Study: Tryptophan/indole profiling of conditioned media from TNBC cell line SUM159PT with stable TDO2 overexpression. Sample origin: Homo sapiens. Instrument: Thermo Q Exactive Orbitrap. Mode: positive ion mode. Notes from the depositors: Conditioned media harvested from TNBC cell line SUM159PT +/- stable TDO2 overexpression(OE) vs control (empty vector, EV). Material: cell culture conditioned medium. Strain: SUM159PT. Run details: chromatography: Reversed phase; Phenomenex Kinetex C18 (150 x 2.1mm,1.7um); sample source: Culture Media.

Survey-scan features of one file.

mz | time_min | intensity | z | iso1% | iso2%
189.148 | 1.73 | 1.1e5 | - | - | -
566.426 | 1.74 | 5.6e5 | 1 | 36 | -
213.178 | 1.74 | 4.1e5 | - | - | -
255.135 | 1.74 | 2.8e5 | - | - | -
491.298 | 1.74 | 2.5e5 | - | - | -
142.123 | 1.74 | 2.3e5 | - | - | -
171.138 | 1.74 | 2.1e5 | - | - | -
272.131 | 1.74 | 2.0e5 | - | - | -
183.101 | 1.74 | 1.7e5 | - | - | -
120.025 | 1.74 | 1.4e5 | - | - | -
221.066 | 1.74 | 1.4e5 | - | - | -
153.091 | 1.74 | 1.3e5 | - | - | -
150.128 | 1.74 | 1.3e5 | - | - | -
239.175 | 1.74 | 8.5e4 | - | - | -
167.034 | 1.74 | 8.3e4 | - | - | -
211.132 | 1.74 | 6.3e4 | - | - | -
165.091 | 1.74 | 6.0e4 | - | - | -
140.986 | 1.74 | 5.9e4 | - | - | -
91.007 | 1.74 | 4.8e4 | - | - | -
267.121 | 1.74 | 4.1e4 | - | - | -
188.128 | 1.74 | 4.2e5 | - | - | -
316.129 | 1.74 | 3.0e5 | - | - | -
277.118 | 1.74 | 2.8e5 | - | - | -
210.110 | 1.74 | 2.5e5 | - | - | -
172.042 | 1.74 | 1.6e5 | - | - | -
340.761 | 1.74 | 1.6e5 | - | - | -
74.096 | 1.74 | 1.5e5 | - | - | -
117.091 | 1.74 | 1.2e5 | - | - | -
178.990 | 1.74 | 1.0e5 | - | - | -
208.039 | 1.74 | 7.6e4 | - | - | -
213.982 | 1.74 | 5.9e4 | - | - | -
118.065 | 1.75 | 5.7e5 | 1 | 9 | -
105.033 | 1.75 | 5.5e5 | - | - | -
212.143 | 1.75 | 4.6e5 | - | - | -
374.170 | 1.75 | 1.3e5 | - | - | -
237.169 | 1.75 | 1.2e5 | - | - | -
331.138 | 1.75 | 1.1e5 | - | - | -
679.510 | 1.75 | 1.1e5 | - | - | -
203.091 | 1.75 | 7.4e4 | - | - | -
212.164 | 1.75 | 6.0e4 | - | - | -
185.081 | 1.75 | 5.4e4 | - | - | -
97.991 | 1.75 | 4.6e5 | - | - | -
171.099 | 1.75 | 3.4e5 | - | - | -
182.190 | 1.75 | 1.9e5 | - | - | -
185.165 | 1.75 | 1.7e5 | - | - | -
149.117 | 1.75 | 1.4e5 | - | - | -
259.151 | 1.75 | 1.2e5 | - | - | -
169.086 | 1.75 | 1.0e5 | - | - | -
113.096 | 1.75 | 9.2e4 | - | - | -
85.065 | 1.75 | 3.4e4 | - | - | -
111.519 | 1.76 | 4.9e5 | - | - | -
213.141 | 1.76 | 4.8e5 | 1 | 11 | -
245.138 | 1.76 | 4.2e5 | - | - | -
218.211 | 1.76 | 3.2e5 | - | - | -
362.253 | 1.76 | 3.2e5 | 1 | 19 | -
91.504 | 1.76 | 2.7e5 | - | - | -
95.044 | 1.76 | 2.4e5 | - | - | -
227.127 | 1.76 | 1.9e5 | - | - | -
73.065 | 1.76 | 1.3e5 | - | - | -
261.126 | 1.76 | 1.2e5 | - | - | -
290.159 | 1.76 | 7.0e4 | - | - | -
69.994 | 1.76 | 4.3e4 | - | - | -
100.050 | 1.76 | 3.7e4 | - | - | -
283.262 | 1.76 | 3.4e4 | - | - | -
140.951 | 1.76 | 3.3e4 | - | - | -
275.074 | 1.76 | 5.6e5 | - | - | -
194.081 | 1.76 | 5.1e5 | - | - | -
113.017 | 1.76 | 5.0e5 | - | - | -
102.535 | 1.76 | 3.8e5 | - | - | -
204.123 | 1.76 | 3.6e5 | - | - | -
110.522 | 1.76 | 3.1e5 | - | - | -
189.094 | 1.76 | 2.7e5 | - | - | -
223.045 | 1.76 | 2.2e5 | - | - | -
285.130 | 1.76 | 1.8e5 | - | - | -
123.117 | 1.76 | 1.2e5 | - | - | -
123.080 | 1.76 | 1.1e5 | - | - | -
94.547 | 1.76 | 9.6e4 | - | - | -
158.117 | 1.76 | 9.5e4 | - | - | -
255.120 | 1.76 | 9.3e4 | - | - | -
104.030 | 1.76 | 8.9e4 | - | - | -
209.078 | 1.76 | 7.4e4 | - | - | -
187.096 | 1.76 | 7.2e4 | - | - | -
262.179 | 1.76 | 6.2e4 | - | - | -
272.233 | 1.76 | 5.2e4 | - | - | -
116.524 | 1.76 | 4.8e4 | - | - | -
109.522 | 1.77 | 5.1e5 | - | - | -
344.206 | 1.77 | 3.5e5 | - | - | -
147.065 | 1.77 | 3.3e5 | - | - | -
129.054 | 1.77 | 3.3e5 | - | - | -
189.565 | 1.77 | 3.3e5 | - | - | -
619.272 | 1.77 | 3.1e5 | - | - | -
198.017 | 1.77 | 2.6e5 | - | - | -
119.085 | 1.77 | 2.6e5 | - | - | -
262.021 | 1.77 | 2.0e5 | - | - | -
164.067 | 1.77 | 2.0e5 | - | - | -
153.993 | 1.77 | 1.8e5 | - | - | -
281.137 | 1.77 | 1.6e5 | - | - | -
287.232 | 1.77 | 1.6e5 | - | - | -
305.116 | 1.77 | 1.5e5 | - | - | -
107.085 | 1.77 | 1.5e5 | - | - | -
219.064 | 1.77 | 1.5e5 | - | - | -
132.081 | 1.77 | 1.5e5 | - | - | -
184.133 | 1.77 | 1.5e5 | - | - | -
152.995 | 1.77 | 1.4e5 | - | - | -
355.136 | 1.77 | 1.3e5 | - | - | -
257.167 | 1.77 | 1.3e5 | 1 | 30 | -
169.122 | 1.77 | 1.3e5 | - | - | -
337.104 | 1.77 | 1.2e5 | - | - | -
157.988 | 1.77 | 1.2e5 | - | - | -
226.012 | 1.77 | 1.2e5 | - | - | -
315.143 | 1.77 | 1.1e5 | - | - | -
218.064 | 1.77 | 1.1e5 | - | - | -
91.054 | 1.77 | 1.1e5 | - | - | -
260.021 | 1.77 | 1.0e5 | - | - | -
143.981 | 1.77 | 1.0e5 | - | - | -
197.551 | 1.77 | 9.8e4 | - | - | -
211.144 | 1.77 | 9.3e4 | - | - | -
116.107 | 1.77 | 9.3e4 | - | - | -
252.120 | 1.77 | 8.1e4 | - | - | -
69.034 | 1.77 | 7.8e4 | - | - | -
217.979 | 1.77 | 7.6e4 | - | - | -
85.028 | 1.77 | 7.5e4 | - | - | -
151.112 | 1.77 | 7.3e4 | - | - | -
181.122 | 1.77 | 7.0e4 | - | - | -
176.107 | 1.77 | 7.0e4 | - | - | -
202.143 | 1.77 | 7.0e4 | - | - | -
264.017 | 1.77 | 7.0e4 | - | - | -
136.076 | 1.77 | 6.7e4 | - | - | -
158.190 | 1.77 | 6.6e4 | - | - | -
184.169 | 1.77 | 5.9e4 | - | - | -
224.011 | 1.77 | 5.9e4 | - | - | -
98.961 | 1.77 | 5.9e4 | - | - | -
318.227 | 1.77 | 5.8e4 | - | - | -
228.007 | 1.77 | 5.8e4 | - | - | -
148.039 | 1.77 | 5.5e4 | - | - | -
166.991 | 1.77 | 5.3e4 | - | - | -
87.044 | 1.77 | 5.0e4 | - | - | -
220.062 | 1.77 | 5.0e4 | - | - | -
133.101 | 1.77 | 4.8e4 | - | - | -
165.983 | 1.77 | 4.8e4 | - | - | -
185.153 | 1.77 | 4.6e4 | - | - | -
182.018 | 1.77 | 4.6e4 | - | - | -
237.148 | 1.77 | 4.6e4 | - | - | -
185.007 | 1.77 | 4.5e4 | - | - | -
155.990 | 1.77 | 4.5e4 | - | - | -
260.149 | 1.77 | 4.5e4 | - | - | -
179.106 | 1.77 | 4.2e4 | - | - | -
311.146 | 1.77 | 3.9e4 | - | - | -
246.169 | 1.77 | 3.7e4 | - | - | -
142.984 | 1.77 | 3.5e4 | - | - | -
127.039 | 1.77 | 3.4e4 | - | - | -
225.111 | 1.77 | 3.2e4 | - | - | -
195.101 | 1.77 | 3.0e4 | - | - | -
145.049 | 1.77 | 3.0e4 | - | - | -
124.956 | 1.77 | 2.9e4 | - | - | -
238.107 | 1.78 | 3.1e5 | - | - | -
120.056 | 1.78 | 2.8e5 | - | - | -
156.081 | 1.78 | 2.0e5 | - | - | -
109.101 | 1.78 | 1.8e5 | - | - | -
331.204 | 1.78 | 1.7e5 | 1 | 22 | -
210.078 | 1.78 | 1.3e5 | - | - | -
198.551 | 1.78 | 1.2e5 | - | - | -
227.154 | 1.78 | 1.2e5 | - | - | -
217.191 | 1.78 | 1.1e5 | - | - | -
181.576 | 1.78 | 9.2e4 | - | - | -
173.117 | 1.78 | 8.5e4 | - | - | -
183.086 | 1.78 | 6.5e4 | - | - | -
350.180 | 1.78 | 5.7e4 | - | - | -
451.164 | 1.78 | 3.4e4 | - | - | -
180.989 | 1.78 | 3.2e4 | - | - | -
215.175 | 1.78 | 1.3e5 | - | - | -
115.015 | 1.78 | 5.0e4 | - | - | -
112.519 | 1.79 | 3.1e5 | - | - | -
114.017 | 1.79 | 1.9e5 | - | - | -
127.112 | 1.79 | 1.5e5 | - | - | -
359.169 | 1.79 | 1.0e5 | - | - | -
123.049 | 1.79 | 8.4e4 | - | - | -
287.146 | 1.79 | 8.2e4 | - | - | -
394.207 | 1.79 | 7.6e4 | - | - | -
288.216 | 1.79 | 6.1e4 | - | - | -
295.151 | 1.79 | 5.8e4 | - | - | -
89.008 | 1.79 | 5.5e4 | - | - | -
102.509 | 1.79 | 5.4e4 | - | - | -
114.558 | 1.79 | 5.1e4 | - | - | -
295.211 | 1.79 | 4.9e4 | - | - | -
217.179 | 1.79 | 4.0e4 | - | - | -
193.122 | 1.79 | 4.0e4 | - | - | -
209.116 | 1.79 | 3.8e4 | - | - | -
151.096 | 1.79 | 3.5e4 | - | - | -
239.127 | 1.79 | 3.2e4 | - | - | -
92.037 | 1.79 | 2.6e4 | - | - | -
296.243 | 1.79 | 5.9e4 | - | - | -
271.151 | 1.80 | 8.7e4 | - | - | -
223.169 | 1.80 | 7.6e4 | - | - | -
189.112 | 1.80 | 7.5e4 | - | - | -
186.221 | 1.80 | 7.2e4 | - | - | -
206.081 | 1.80 | 7.2e4 | - | - | -
115.075 | 1.80 | 6.3e4 | - | - | -
241.179 | 1.80 | 3.0e4 | - | - | -
198.149 | 1.81 | 3.8e5 | - | - | -
365.232 | 1.81 | 3.3e5 | 1 | 20 | -
109.022 | 1.81 | 2.9e5 | - | - | -
183.010 | 1.81 | 2.6e5 | - | - | -
196.017 | 1.81 | 2.5e5 | - | - | -
132.035 | 1.81 | 2.4e5 | - | - | -
81.070 | 1.81 | 2.4e5 | - | - | -
223.988 | 1.81 | 2.2e5 | - | - | -
207.017 | 1.81 | 2.2e5 | - | - | -
200.070 | 1.81 | 1.9e5 | - | - | -
238.141 | 1.81 | 1.7e5 | - | - | -
135.117 | 1.81 | 1.2e5 | - | - | -
241.104 | 1.81 | 1.0e5 | - | - | -
95.085 | 1.81 | 9.5e4 | - | - | -
215.983 | 1.81 | 9.3e4 | - | - | -
201.112 | 1.81 | 5.9e4 | - | - | -
329.157 | 1.81 | 5.7e4 | - | - | -
267.157 | 1.81 | 5.6e4 | - | - | -
170.154 | 1.81 | 4.9e4 | - | - | -
195.138 | 1.81 | 4.9e4 | - | - | -
223.094 | 1.81 | 4.5e4 | - | - | -
241.143 | 1.81 | 4.3e4 | - | - | -
155.143 | 1.81 | 3.9e4 | - | - | -
159.986 | 1.81 | 3.6e4 | - | - | -
293.135 | 1.81 | 3.5e4 | - | - | -
149.096 | 1.81 | 3.0e4 | - | - | -
124.041 | 1.81 | 3.0e4 | - | - | -
68.993 | 1.81 | 3.0e4 | - | - | -
260.185 | 1.81 | 3.0e4 | - | - | -
309.167 | 1.81 | 2.8e4 | - | - | -
313.163 | 1.81 | 2.5e4 | - | - | -
190.049 | 1.81 | 2.5e4 | - | - | -
153.139 | 1.81 | 2.4e4 | - | - | -
216.159 | 1.81 | 2.3e5 | - | - | -
120.044 | 1.81 | 1.8e5 | - | - | -
200.012 | 1.81 | 1.5e5 | - | - | -
229.142 | 1.81 | 1.4e5 | - | - | -
269.135 | 1.81 | 1.3e5 | - | - | -
280.175 | 1.81 | 1.0e5 | - | - | -
339.141 | 1.81 | 9.7e4 | - | - | -
138.055 | 1.81 | 7.9e4 | - | - | -
199.015 | 1.81 | 7.0e4 | - | - | -
153.055 | 1.81 | 5.9e4 | - | - | -
362.217 | 1.81 | 5.1e4 | - | - | -
121.101 | 1.81 | 3.3e4 | - | - | -
182.022 | 1.81 | 2.7e4 | - | - | -
286.164 | 1.81 | 2.6e4 | - | - | -
334.185 | 1.82 | 8.0e4 | - | - | -
373.185 | 1.82 | 2.5e4 | - | - | -
228.232 | 1.82 | 2.2e4 | - | - | -
110.522 | 1.82 | 3.8e5 | - | - | -
202.216 | 1.82 | 1.4e5 | - | - | -
133.530 | 1.82 | 1.2e5 | - | - | -
199.169 | 1.82 | 1.2e5 | - | - | -
130.522 | 1.82 | 1.1e5 | - | - | -
219.138 | 1.82 | 9.2e4 | - | - | -
253.143 | 1.82 | 5.7e4 | - | - | -
219.174 | 1.82 | 4.7e4 | - | - | -
288.180 | 1.82 | 4.5e4 | - | - | -
303.058 | 1.82 | 4.4e4 | - | - | -
391.284 | 1.82 | 2.4e4 | - | - | -
188.978 | 1.82 | 2.3e4 | - | - | -
134.071 | 1.83 | 2.1e5 | - | - | -
228.159 | 1.83 | 1.5e5 | - | - | -
128.107 | 1.83 | 1.1e5 | - | - | -
145.122 | 1.83 | 1.1e5 | - | - | -
133.033 | 1.83 | 9.4e4 | - | - | -
235.132 | 1.83 | 7.0e4 | - | - | -
186.149 | 1.83 | 5.9e4 | - | - | -
187.133 | 1.83 | 4.7e4 | - | - | -
244.227 | 1.83 | 3.9e4 | - | - | -
387.200 | 1.83 | 3.6e4 | - | - | -
316.211 | 1.83 | 3.4e4 | - | - | -
192.175 | 1.83 | 3.3e4 | - | - | -
343.174 | 1.83 | 3.2e4 | - | - | -
250.141 | 1.83 | 3.1e4 | - | - | -
345.188 | 1.83 | 2.7e4 | - | - | -
88.112 | 1.83 | 2.4e4 | - | - | -
284.910 | 1.83 | 2.2e4 | - | - | -
208.097 | 1.83 | 1.1e5 | - | - | -
309.226 | 1.84 | 2.2e5 | 1 | 16 | -
331.209 | 1.84 | 1.9e5 | - | - | -
315.264 | 1.84 | 9.0e4 | - | - | -
326.253 | 1.84 | 6.4e4 | - | - | -
383.167 | 1.84 | 2.5e4 | - | - | -
179.070 | 1.84 | 2.4e4 | - | - | -
107.070 | 1.85 | 5.5e5 | - | - | -
212.164 | 1.85 | 4.4e5 | - | - | -
230.175 | 1.85 | 2.7e5 | - | - | -
142.123 | 1.85 | 1.9e5 | - | - | -
239.088 | 1.85 | 1.7e5 | - | - | -
89.060 | 1.85 | 1.6e5 | - | - | -
146.060 | 1.85 | 1.3e5 | - | - | -
180.159 | 1.85 | 1.2e5 | - | - | -
217.107 | 1.85 | 1.2e5 | - | - | -
208.190 | 1.85 | 5.2e4 | - | - | -
139.112 | 1.85 | 4.9e4 | - | - | -
150.091 | 1.85 | 3.6e4 | - | - | -
302.196 | 1.85 | 3.5e4 | - | - | -
252.216 | 1.85 | 3.0e4 | - | - | -
354.285 | 1.85 | 2.7e4 | - | - | -
274.201 | 1.85 | 2.1e4 | - | - | -
142.985 | 1.85 | 1.6e4 | - | - | -
186.131 | 1.85 | 2.7e5 | - | - | -
207.159 | 1.85 | 1.5e5 | - | - | -
252.156 | 1.85 | 1.2e5 | - | - | -
257.135 | 1.85 | 9.3e4 | - | - | -
235.153 | 1.85 | 5.6e4 | - | - | -
349.258 | 1.85 | 5.1e4 | - | - | -
177.127 | 1.85 | 4.8e4 | - | - | -
134.530 | 1.85 | 4.3e4 | - | - | -
118.028 | 1.85 | 4.2e4 | - | - | -
295.226 | 1.85 | 4.0e4 | - | - | -
132.032 | 1.85 | 4.0e4 | - | - | -
132.056 | 1.85 | 3.8e4 | - | - | -
239.163 | 1.85 | 3.4e4 | - | - | -
202.125 | 1.85 | 3.2e4 | - | - | -
353.157 | 1.85 | 2.9e4 | - | - | -
449.148 | 1.85 | 2.6e4 | - | - | -
112.023 | 1.85 | 2.4e4 | - | - | -
320.294 | 1.85 | 2.3e4 | - | - | -
272.185 | 1.85 | 2.2e4 | - | - | -
245.186 | 1.85 | 2.0e4 | - | - | -
101.071 | 1.86 | 3.0e5 | - | - | -
105.042 | 1.86 | 2.2e5 | - | - | -
81.045 | 1.86 | 1.6e5 | - | - | -
186.221 | 1.86 | 1.1e5 | - | - | -
270.611 | 1.86 | 1.1e5 | - | - | -
153.127 | 1.86 | 1.0e5 | - | - | -
171.138 | 1.86 | 1.0e5 | - | - | -
95.060 | 1.86 | 1.0e5 | - | - | -
242.174 | 1.86 | 9.8e4 | - | - | -
209.013 | 1.86 | 9.5e4 | - | - | -
281.138 | 1.86 | 9.5e4 | - | - | -
361.200 | 1.86 | 8.9e4 | - | - | -
211.169 | 1.86 | 8.8e4 | - | - | -
303.120 | 1.86 | 8.5e4 | - | - | -
292.124 | 1.86 | 8.3e4 | - | - | -
102.066 | 1.86 | 7.4e4 | - | - | -
130.533 | 1.86 | 6.9e4 | - | - | -
251.161 | 1.86 | 6.8e4 | - | - | -
271.611 | 1.86 | 6.0e4 | - | - | -
286.164 | 1.86 | 5.4e4 | - | - | -
89.068 | 1.86 | 5.1e4 | - | - | -
197.153 | 1.86 | 4.3e4 | - | - | -
854.495 | 1.86 | 4.3e4 | - | - | -
812.671 | 1.86 | 4.1e4 | - | - | -
441.209 | 1.86 | 3.7e4 | - | - | -
205.017 | 1.86 | 3.7e4 | - | - | -
436.253 | 1.86 | 3.4e4 | - | - | -
179.064 | 1.86 | 3.3e4 | - | - | -
376.232 | 1.86 | 3.1e4 | - | - | -
367.209 | 1.86 | 3.1e4 | - | - | -
383.205 | 1.86 | 3.0e4 | - | - | -
213.185 | 1.86 | 2.9e4 | - | - | -
526.313 | 1.86 | 2.8e4 | - | - | -
297.242 | 1.86 | 2.6e4 | - | - | -
293.173 | 1.86 | 2.3e4 | - | - | -
392.227 | 1.86 | 2.3e4 | - | - | -
208.021 | 1.86 | 2.3e4 | - | - | -
283.189 | 1.86 | 2.2e4 | - | - | -
546.282 | 1.86 | 2.2e4 | - | - | -
444.719 | 1.86 | 2.1e4 | - | - | -
285.169 | 1.86 | 2.0e4 | - | - | -
343.266 | 1.86 | 1.7e4 | - | - | -
149.060 | 1.86 | 3.7e5 | - | - | -
211.096 | 1.86 | 1.3e5 | - | - | -
205.060 | 1.86 | 1.2e5 | - | - | -
289.164 | 1.86 | 3.1e4 | - | - | -
98.984 | 1.87 | 4.0e5 | - | - | -
140.011 | 1.87 | 2.6e5 | - | - | -
155.047 | 1.87 | 2.3e5 | - | - | -
263.126 | 1.87 | 2.2e4 | - | - | -
349.200 | 1.87 | 1.9e4 | - | - | -
735.572 | 1.88 | 2.8e5 | - | - | -
832.511 | 1.88 | 2.7e5 | - | - | -
856.511 | 1.88 | 2.6e5 | 1 | 57 | 26
129.127 | 1.88 | 1.9e5 | - | - | -
216.196 | 1.88 | 1.8e5 | - | - | -
808.511 | 1.88 | 1.3e5 | - | - | -
834.523 | 1.88 | 8.8e4 | - | - | -
455.224 | 1.88 | 6.3e4 | - | - | -
222.146 | 1.88 | 6.1e4 | - | - | -
830.495 | 1.88 | 4.9e4 | 1 | 50 | -
111.117 | 1.88 | 4.7e4 | - | - | -
130.123 | 1.88 | 3.5e4 | - | - | -
763.600 | 1.88 | 3.1e4 | - | - | -
333.205 | 1.88 | 2.5e4 | - | - | -
245.138 | 1.88 | 2.5e4 | - | - | -
253.179 | 1.88 | 2.4e4 | - | - | -
318.279 | 1.88 | 2.3e4 | - | - | -
785.652 | 1.88 | 2.0e4 | - | - | -
265.179 | 1.88 | 2.0e4 | - | - | -
165.127 | 1.88 | 1.9e4 | - | - | -
103.955 | 1.88 | 1.8e4 | - | - | -
147.117 | 1.88 | 1.4e4 | - | - | -
227.154 | 1.88 | 1.4e4 | - | - | -
118.032 | 1.88 | 1.4e4 | - | - | -
301.284 | 1.88 | 4.7e5 | 1 | 14 | -
266.172 | 1.88 | 4.1e5 | 1 | 14 | -
200.164 | 1.88 | 2.0e5 | - | - | -
